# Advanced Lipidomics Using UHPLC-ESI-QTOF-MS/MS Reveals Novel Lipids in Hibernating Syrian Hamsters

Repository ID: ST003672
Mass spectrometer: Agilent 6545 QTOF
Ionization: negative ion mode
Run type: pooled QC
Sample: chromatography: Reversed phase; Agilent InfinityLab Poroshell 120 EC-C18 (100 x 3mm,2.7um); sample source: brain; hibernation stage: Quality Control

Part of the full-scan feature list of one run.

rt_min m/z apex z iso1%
0.77 346.164 1.0e3 - -
0.77 200.033 9.7e2 - -
0.77 230.042 9.0e2 - -
0.77 281.172 8.9e2 - -
0.77 352.945 8.9e2 - -
0.77 186.017 8.5e2 - -
0.77 296.134 8.0e2 - -
0.78 396.126 2.8e3 1 21
0.78 246.038 2.6e3 - -
0.78 107.036 2.2e3 - -
0.78 209.104 1.9e3 - -
0.78 232.022 1.6e3 - -
0.78 109.040 1.3e3 - -
0.78 186.038 1.2e3 - -
0.78 329.087 1.2e3 - -
0.78 297.167 1.2e3 - -
0.78 385.145 1.2e3 - -
0.78 366.151 1.1e3 - -
0.78 541.361 1.0e3 - -
0.78 244.064 9.6e2 - -
0.78 339.141 9.0e2 - -
0.79 189.113 2.6e3 - -
0.79 203.082 1.4e3 - -
0.79 302.076 1.4e3 - -
0.79 169.987 1.4e3 - -
0.79 169.086 1.3e3 - -
0.79 258.074 1.3e3 - -
0.79 351.177 1.1e3 - -
0.79 323.218 1.1e3 - -
0.79 340.208 9.2e2 - -
0.79 202.012 8.4e2 - -
0.79 272.065 8.2e2 - -
0.79 204.123 8.1e2 - -
0.79 267.962 7.8e2 - -
0.80 242.176 4.2e3 1 16
0.80 212.090 2.6e3 - -
0.80 228.064 2.2e3 - -
0.80 115.020 2.2e3 - -
0.80 131.045 2.2e3 - -
0.80 397.183 1.2e3 - -
0.80 205.052 1.1e3 - -
0.80 287.102 1.1e3 - -
0.80 125.097 1.0e3 - -
0.80 257.110 9.7e2 - -
0.80 159.103 9.1e2 - -
0.80 171.102 3.5e3 - -
0.80 310.150 2.6e3 - -
0.80 262.050 1.4e3 - -
0.80 261.049 1.3e3 - -
0.80 273.086 1.2e3 - -
0.80 314.111 1.2e3 - -
0.80 292.058 1.1e3 - -
0.80 371.130 1.0e3 - -
0.80 228.124 8.7e2 - -
0.80 247.035 8.4e2 - -
0.80 275.065 8.1e2 - -
0.81 147.045 2.4e3 - -
0.81 344.134 2.2e3 1 25
0.81 381.191 1.5e3 - -
0.81 288.059 1.5e3 - -
0.81 201.113 1.3e3 - -
0.81 105.038 1.2e3 - -
0.81 148.043 1.2e3 - -
0.81 353.206 1.1e3 - -
0.81 230.064 1.1e3 - -
0.81 393.228 1.0e3 - -
0.81 246.075 1.0e3 - -
0.81 173.028 1.0e3 - -
0.81 195.102 9.7e2 - -
0.81 208.000 8.7e2 - -
0.81 150.056 8.1e2 - -
0.81 221.118 7.9e2 - -
0.81 276.082 7.5e2 - -
0.82 365.196 1.0e3 - -
0.82 226.163 9.0e2 - -
0.82 235.097 8.1e2 - -
0.82 383.207 7.8e2 - -
0.83 239.069 3.9e3 - -
0.83 121.030 2.1e3 - -
0.83 253.082 1.5e3 - -
0.83 272.085 1.3e3 - -
0.83 369.228 1.2e3 - -
0.83 185.118 1.1e3 - -
0.83 245.075 1.0e3 - -
0.83 216.047 9.6e2 - -
0.83 329.233 9.5e2 - -
0.83 192.988 9.1e2 - -
0.83 200.129 8.0e2 - -
0.83 231.060 7.9e2 - -
0.83 205.086 7.5e2 - -
0.84 291.146 1.6e3 - -
0.84 195.050 1.6e3 - -
0.84 376.219 1.2e3 - -
0.84 158.975 1.2e3 - -
0.84 286.102 8.3e2 - -
0.84 115.920 7.8e2 - -
0.85 375.218 2.0e3 - -
0.85 377.232 1.8e3 1 27
0.85 144.045 1.6e3 - -
0.85 487.305 1.4e3 - -
0.85 270.206 1.1e3 - -
0.85 229.144 7.5e2 - -
0.85 219.102 1.2e3 - -
0.85 391.212 1.2e3 1 33
0.85 357.207 1.2e3 - -
0.85 177.091 1.2e3 - -
0.85 333.077 9.5e2 - -
0.86 165.040 4.7e3 - -
0.86 359.222 4.4e3 1 27
0.86 374.221 2.1e3 - -
0.86 214.144 1.5e3 - -
0.86 367.213 1.4e3 1 34
0.86 349.202 1.1e3 - -
0.86 192.026 9.0e2 - -
0.86 168.102 8.2e2 - -
0.86 488.307 7.6e2 - -
0.87 353.232 2.4e3 - -
0.87 368.059 2.2e3 - -
0.87 168.042 1.6e3 - -
0.87 187.133 9.9e2 - -
0.87 265.146 8.3e2 - -
0.87 177.015 7.6e2 - -
0.89 293.175 4.7e3 1 18
0.89 351.217 2.6e3 1 25
0.89 165.978 2.4e3 - -
0.89 221.154 1.0e3 - -
0.89 283.067 1.0e3 - -
0.89 101.934 9.7e2 - -
0.89 211.133 1.8e3 1 21
0.89 233.053 9.0e2 - -
0.91 213.055 4.3e3 1 16
0.92 173.104 2.1e3 - -
0.92 333.207 1.8e3 1 34
0.92 247.134 8.9e2 - -
0.92 314.905 7.7e2 - -
0.92 197.060 7.5e2 - -
0.93 167.107 1.1e3 - -
0.93 239.128 9.3e2 - -
0.93 116.007 7.4e2 - -
0.94 311.222 1.4e3 - -
0.94 131.082 1.3e3 - -
0.94 143.107 1.2e3 - -
0.94 401.240 1.1e3 - -
0.94 249.149 8.2e2 - -
0.95 188.972 7.8e2 - -
0.97 255.196 1.3e3 - -
0.97 247.043 9.2e2 - -
0.97 361.238 8.8e2 - -
0.98 277.182 2.4e3 - -
0.98 255.197 1.1e3 - -
0.99 335.222 3.9e3 1 26
0.99 313.237 1.1e3 - -
0.99 337.236 8.4e2 - -
0.99 157.123 5.3e3 1 19
1.01 154.062 5.4e3 1 11
1.01 409.107 2.4e3 - -
1.03 145.098 1.5e3 - -
1.04 239.059 5.4e3 1 25
1.04 317.081 7.9e2 - -
1.05 514.324 1.2e3 - -
1.06 269.212 1.6e3 - -
1.09 540.272 8.8e2 - -
1.11 207.139 8.6e2 - -
1.12 171.139 4.7e3 1 12
1.12 227.101 9.4e2 - -
1.13 341.211 2.6e3 1 23
1.14 325.216 1.1e3 1 27
1.14 161.006 2.2e3 - -
1.14 255.107 7.5e2 - -
1.15 389.230 9.1e2 - -
1.16 290.089 8.4e2 - -
1.17 295.227 3.5e3 1 27
1.18 317.212 5.0e3 1 22
1.18 285.181 2.9e3 - -
1.18 293.212 1.4e3 1 24
1.19 301.217 1.6e3 - -
1.19 283.228 9.3e2 - -
1.24 265.147 4.5e3 1 20
1.24 289.086 2.2e3 1 30
1.25 297.152 1.4e3 - -
1.26 178.973 1.0e3 - -
1.26 405.285 7.9e2 - -
1.27 185.154 1.9e3 - -
1.27 321.238 8.9e2 - -
1.29 208.098 1.8e3 - -
1.29 345.242 1.6e3 1 38
1.30 1006.009 1.3e3 - -
1.33 335.222 1.6e3 1 23
1.34 298.931 1.2e3 - -
1.34 495.380 8.4e2 - -
1.34 321.242 1.4e3 - -
1.35 313.238 1.8e3 - -
1.41 309.173 2.0e3 - -
1.41 227.201 8.8e2 - -
1.45 347.258 2.4e3 1 31
1.46 415.271 1.2e3 - -
1.48 301.217 1.3e3 - -
1.49 341.212 5.1e3 1 22
1.49 216.978 7.5e2 - -
1.49 250.144 1.6e3 - -
